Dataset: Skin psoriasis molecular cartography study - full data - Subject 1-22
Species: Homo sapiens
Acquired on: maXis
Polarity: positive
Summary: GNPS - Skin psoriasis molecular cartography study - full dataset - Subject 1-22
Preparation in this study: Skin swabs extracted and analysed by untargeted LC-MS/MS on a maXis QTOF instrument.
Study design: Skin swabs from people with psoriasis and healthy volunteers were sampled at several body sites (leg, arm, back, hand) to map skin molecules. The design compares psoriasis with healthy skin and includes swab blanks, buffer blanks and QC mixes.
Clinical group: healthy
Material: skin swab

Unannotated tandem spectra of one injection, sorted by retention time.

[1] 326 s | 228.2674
  123.0735 183
  135.0861 62
  173.0804 71
  174.1433 67
  205.0128 71
  205.1775 48
  228.2663 1000

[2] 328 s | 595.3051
  157.1012 46
  182.1058 41
  225.0601 40
  235.0841 53
  237.1129 35
  253.1696 48
  279.1541 35
  318.8264 37
  322.1982 44
  329.2030 56
  351.2231 85
  353.1984 39
  375.2019 36
  379.2263 33
  407.2043 99
  421.2155 46
  423.1972 63
  435.0463 43
  453.2346 47
  490.3085 54
  495.2473 34
  537.0334 39
  562.3228 46
  579.0483 41
  579.3535 40
  592.2802 49
  593.3407 100
  595.3084 1000

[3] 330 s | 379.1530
  107.0852 133
  135.0984 50
  151.1138 114
  157.0342 179
  167.0801 129
  187.1023 98
  194.9838 120
  209.1161 72
  231.1696 68
  236.1828 96
  247.2054 141
  249.1451 104
  261.2336 96
  267.1452 44
  282.2706 74
  326.1694 122
  327.2572 126
  339.1097 92
  343.2472 100
  346.2410 40
  379.1501 1000

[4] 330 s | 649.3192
  137.0969 99
  190.0959 117
  223.1332 87
  237.1144 85
  247.1464 85
  249.1140 145
  252.1190 89
  257.1523 118
  273.1882 85
  275.1446 122
  297.9188 87
  300.2940 85
  319.1530 87
  331.1998 99
  353.1794 97
  374.2276 99
  379.1542 108
  391.2025 115
  394.2213 120
  425.3016 92
  435.2275 117
  446.2841 89
  497.9890 103
  586.0312 115
  626.0101 99
  647.3267 159
  647.4013 235
  649.3157 1000

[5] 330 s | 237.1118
  119.0475 1000
  120.0511 173
  135.0821 99
  137.0624 210
  153.0921 164
  177.0711 182
  194.9911 99
  202.1604 136
  212.9937 241
  214.2230 222
  219.2157 142
  232.9900 151

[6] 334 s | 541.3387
  125.0949 547
  174.1184 195
  181.0808 247
  187.0959 266
  189.1100 247
  227.1240 554
  229.9206 277
  231.1503 183
  245.1347 251
  246.9061 243
  254.0821 195
  259.2881 210
  319.9295 255
  321.9290 243
  333.2502 191
  351.1774 195
  353.2313 637
  358.9355 229
  369.2243 479
  371.2408 206
  399.2369 1000
  445.2299 206
  480.4658 191
  521.3369 210
  523.3323 554
  525.2999 187
  539.3046 296
  541.3394 625

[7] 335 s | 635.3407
  125.0970 46
  135.0784 46
  165.1012 44
  193.1202 51
  227.1304 65
  249.1153 67
  259.1736 59
  283.1392 60
  307.2007 46
  307.2604 45
  311.1367 59
  337.2506 44
  350.1936 76
  389.1861 49
  399.2824 52
  407.1933 45
  433.6537 50
  445.1134 55
  455.2527 42
  475.2313 51
  475.3440 50
  477.3169 46
  519.3015 58
  522.2414 44
  564.3498 44
  615.3881 84
  633.3508 128
  635.3376 1000

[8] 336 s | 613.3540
  133.0965 250
  163.1417 332
  171.1042 297
  179.0981 263
  189.1125 552
  209.1135 246
  217.1387 216
  227.1261 1000
  231.1719 220
  258.2774 237
  273.1098 228
  300.8282 306
  311.1978 233
  324.2914 237
  336.1184 237
  343.1929 332
  352.1454 228
  369.2271 681
  387.2408 375
  388.2550 220
  425.2203 254
  439.2261 250
  464.2607 453
  595.3398 323
  610.3494 237
  611.3236 453
  611.3621 409
  613.3516 409

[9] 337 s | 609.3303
  102.0665 58
  109.0602 75
  183.1036 92
  207.1304 69
  227.1265 75
  227.1610 91
  229.1382 90
  249.1495 88
  281.1440 65
  291.1248 59
  337.1391 70
  339.1359 62
  348.0557 60
  353.3145 62
  365.1854 76
  399.2421 64
  407.2307 69
  419.2886 73
  421.2213 178
  437.2069 159
  549.3457 60
  551.3305 60
  554.2877 96
  572.4235 68
  593.3716 86
  607.3173 101
  607.4001 73
  609.3300 1000

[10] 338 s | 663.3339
  95.0495 62
  111.0804 54
  160.1236 49
  163.1158 43
  173.0971 38
  207.1059 40
  211.0897 48
  217.1228 41
  227.1293 40
  247.0956 37
  249.1116 78
  253.0239 47
  271.1435 36
  277.1889 36
  295.1483 46
  307.1168 48
  333.2092 41
  337.2635 44
  451.3295 36
  458.2901 38
  471.2845 39
  475.2228 42
  506.2819 57
  547.3214 49
  564.2091 47
  627.4160 38
  661.3893 72
  663.3340 1000

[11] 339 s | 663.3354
  173.0862 19
  173.1273 20
  177.0878 21
  191.1431 21
  227.1286 33
  233.0635 25
  243.1354 27
  245.1376 31
  249.1117 105
  251.1225 28
  265.1634 20
  267.1111 24
  305.1428 24
  335.1097 20
  335.2335 44
  354.1597 22
  407.3070 25
  419.2019 23
  421.2366 21
  437.2147 60
  445.3146 25
  475.2296 132
  476.2297 30
  503.2996 20
  643.3965 21
  660.3652 28
  661.3903 43
  663.3334 1000

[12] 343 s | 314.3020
  83.0846 36
  122.1007 51
  124.1193 45
  149.0987 36
  155.1040 27
  171.0052 38
  171.0831 38
  178.0184 24
  187.1141 39
  195.0225 22
  213.1234 14
  226.2041 38
  229.0959 30
  233.1930 37
  240.2260 60
  245.0843 36
  251.1796 30
  267.2939 82
  269.1919 36
  275.1636 35
  290.1292 13
  295.1468 34
  296.2949 1000
  297.1895 24
  297.2928 175
  297.8890 14
  298.2073 47
  314.2974 99

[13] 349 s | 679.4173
  103.0555 29
  103.0804 36
  109.0652 27
  119.0878 34
  244.1689 31
  247.0951 23
  253.1402 33
  267.1751 30
  270.2055 30
  271.1074 33
  309.1582 31
  319.1295 24
  321.2085 26
  445.3360 36
  467.2279 52
  469.1735 26
  487.2462 25
  489.2542 33
  489.2982 24
  491.3184 139
  492.3101 29
  493.3208 26
  559.2879 31
  617.4129 27
  644.3579 28
  659.4470 29
  677.3696 197
  679.4208 1000

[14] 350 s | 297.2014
  109.0993 786
  123.0810 871
  141.0852 1000
  187.0914 786
  219.2120 843
  237.0792 700
  252.2002 771
  256.1092 529
  283.0301 557
  295.1125 628
  295.2068 343
  295.2862 471

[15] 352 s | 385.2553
  97.0665 49
  104.0448 39
  113.0584 30
  117.0904 35
  159.1111 38
  184.0696 30
  185.1587 37
  204.1530 28
  215.0230 24
  224.1538 39
  232.0826 49
  243.1313 27
  247.2421 42
  249.1553 46
  249.1786 28
  252.1711 30
  259.2200 29
  271.1896 26
  277.0974 29
  279.1632 26
  285.1340 47
  286.1991 37
  327.0680 32
  327.0952 28
  368.3007 28
  369.2990 37
  383.2406 27
  385.2577 1000

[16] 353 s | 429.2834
  83.0517 80
  109.1009 50
  179.1155 83
  209.1222 58
  227.0778 27
  257.1527 49
  263.0790 35
  275.0882 67
  279.2213 62
  290.0611 46
  312.1549 44
  319.2182 46
  321.0937 38
  327.0796 25
  343.2001 23
  347.1884 82
  365.2125 29
  369.1699 72
  371.1751 54
  395.2893 51
  411.2602 19
  413.2061 56
  426.2658 40
  427.2667 46
  429.2834 1000

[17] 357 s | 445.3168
  219.0500 115
  231.0723 100
  237.0580 29
  263.0814 77
  271.2416 108
  283.1159 127
  284.1502 103
  305.1739 77
  325.2206 96
  329.1365 93
  332.1984 91
  347.1719 81
  373.0926 117
  374.2896 65
  387.2796 117
  407.2959 79
  409.2462 74
  409.2725 79
  411.2224 98
  427.3305 69
  429.2179 112
  443.2375 84
  445.3173 1000

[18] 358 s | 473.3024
  107.0833 76
  109.1030 63
  141.0571 96
  155.1054 90
  172.1272 58
  189.1238 45
  190.1149 63
  228.0590 55
  231.1790 63
  252.1620 57
  271.0831 46
  273.1463 83
  285.1964 103
  293.2191 89
  297.1747 45
  297.2145 56
  298.1568 53
  340.2466 43
  373.2292 52
  400.2299 59
  411.1391 60
  411.1780 44
  427.1490 45
  454.3166 52
  471.2695 49
  471.3098 55
  471.3578 70
  473.3061 1000

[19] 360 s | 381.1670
  175.0615 88
  176.1465 61
  189.1364 136
  207.1344 128
  212.2065 115
  213.2205 75
  227.2018 280
  229.0780 48
  242.9858 163
  245.1970 120
  287.0526 131
  347.1511 155
  363.2521 176
  364.9973 48
  379.2119 189
  379.2950 112
  381.1649 1000

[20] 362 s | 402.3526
  89.0569 22
  97.0299 20
  132.9949 22
  148.9938 20
  151.0988 10
  177.0903 17
  199.1552 16
  222.9020 13
  251.1780 15
  255.0861 10
  267.2124 15
  283.2632 1000
  284.2659 147
  285.2669 14
  287.1474 13
  289.0908 24
  322.2835 19
  337.7217 10
  340.2834 20
  342.6583 13
  362.2343 13
  364.2654 20
  367.2729 14
  381.1638 14

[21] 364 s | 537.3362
  135.0821 148
  149.0953 118
  155.1076 92
  175.9853 99
  179.0983 128
  183.0652 80
  192.1336 113
  221.1279 85
  225.0713 130
  241.0319 123
  243.1209 161
  247.1614 106
  271.1540 83
  300.1886 99
  309.1724 90
  331.2306 101
  333.2067 78
  347.2244 109
  354.2427 101
  357.1835 111
  357.2211 78
  391.2488 80
  418.2561 80
  435.2321 151
  457.2813 125
  534.4188 80
  535.2972 85
  537.3414 1000

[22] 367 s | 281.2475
  97.1028 367
  107.0823 148
  121.0995 148
  125.1299 120
  133.1029 157
  137.1004 185
  153.1297 219
  163.1417 177
  179.1452 182
  189.1567 185
  193.1554 160
  197.0800 128
  207.1644 154
  245.2259 197
  246.2300 151
  247.1627 85
  263.2404 1000
  281.2516 533

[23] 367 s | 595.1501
  95.0521 143
  173.1299 152
  177.0837 201
  193.0497 176
  212.1120 182
  231.1055 152
  237.0836 161
  240.0783 228
  243.1593 173
  248.1703 234
  255.1631 158
  281.2516 222
  295.1393 134
  307.2375 240
  333.1982 137
  341.0607 192
  384.1600 149
  385.0958 234
  385.1812 322
  491.2852 201
  537.5546 155
  558.3588 149
  577.1357 1000
  578.1143 268
  579.1312 371
  580.3745 158
  593.3336 240
  593.3799 255

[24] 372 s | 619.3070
  127.0811 59
  163.1447 65
  186.9693 90
  227.1258 80
  241.1070 55
  245.9303 88
  246.9195 98
  247.9332 111
  248.9125 59
  254.9317 56
  269.9379 64
  272.7182 61
  279.1604 59
  333.1319 67
  351.9571 91
  393.9615 101
  413.9704 74
  415.9672 89
  425.2566 60
  455.0751 56
  455.9933 88
  475.9949 106
  499.3484 121
  500.3651 63
  539.9992 160
  558.0120 63
  617.3774 180
  619.3069 1000

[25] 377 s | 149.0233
  148.0874 135
  149.0245 1000
  149.1305 34

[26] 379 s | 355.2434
  133.0875 119
  147.0804 78
  177.1001 92
  191.1405 73
  251.2338 95
  273.2104 59
  279.2230 83
  283.1479 119
  311.2129 83
  313.1958 83
  313.3009 90
  314.2901 85
  322.2394 48
  331.1978 67
  331.2990 265
  331.3261 83
  332.3029 249
  333.3146 74
  353.3033 114
  353.3491 80
  355.2472 1000

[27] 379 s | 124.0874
  81.0681 31
  124.0854 1000

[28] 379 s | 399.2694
  85.0992 74
  113.0183 88
  141.1078 58
  161.1308 82
  165.0912 67
  180.1408 67
  195.1199 80
  203.1425 57
  229.0352 65
  233.0782 105
  233.1488 58
  271.2440 73
  282.2086 54
  296.2877 54
  305.1950 67
  309.2861 137
  310.2802 78
  311.2745 44
  317.3208 47
  358.2246 14
  383.2760 44
  397.7665 16
  399.2684 1000

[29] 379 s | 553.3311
  127.1083 85
  133.9683 86
  161.0912 70
  171.0985 79
  179.1103 67
  183.1029 74
  189.1088 71
  197.0786 79
  197.1288 87
  225.1094 77
  227.1318 145
  228.1291 79
  255.2417 164
  263.1304 78
  283.1203 71
  291.1895 69
  291.2348 92
  343.2477 106
  365.2302 120
  371.2418 82
  393.2224 240
  409.2166 115
  409.2571 78
  519.3181 98
  519.3934 69
  535.3338 104
  551.3481 81
  553.3347 1000

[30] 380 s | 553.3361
  107.0854 92
  125.0952 104
  133.0822 94
  165.0885 73
  189.1152 135
  207.1039 114
  209.1195 100
  227.1977 79
  229.9306 74
  236.1128 100
  245.0681 111
  251.1667 73
  252.1959 71
  305.2160 89
  307.2046 85
  343.2444 98
  344.2692 73
  361.2657 79
  365.1904 126
  365.2314 146
  373.3037 80
  390.2486 68
  393.2186 141
  409.2407 86
  456.2089 70
  477.2773 68
  551.3569 276
  553.3306 1000
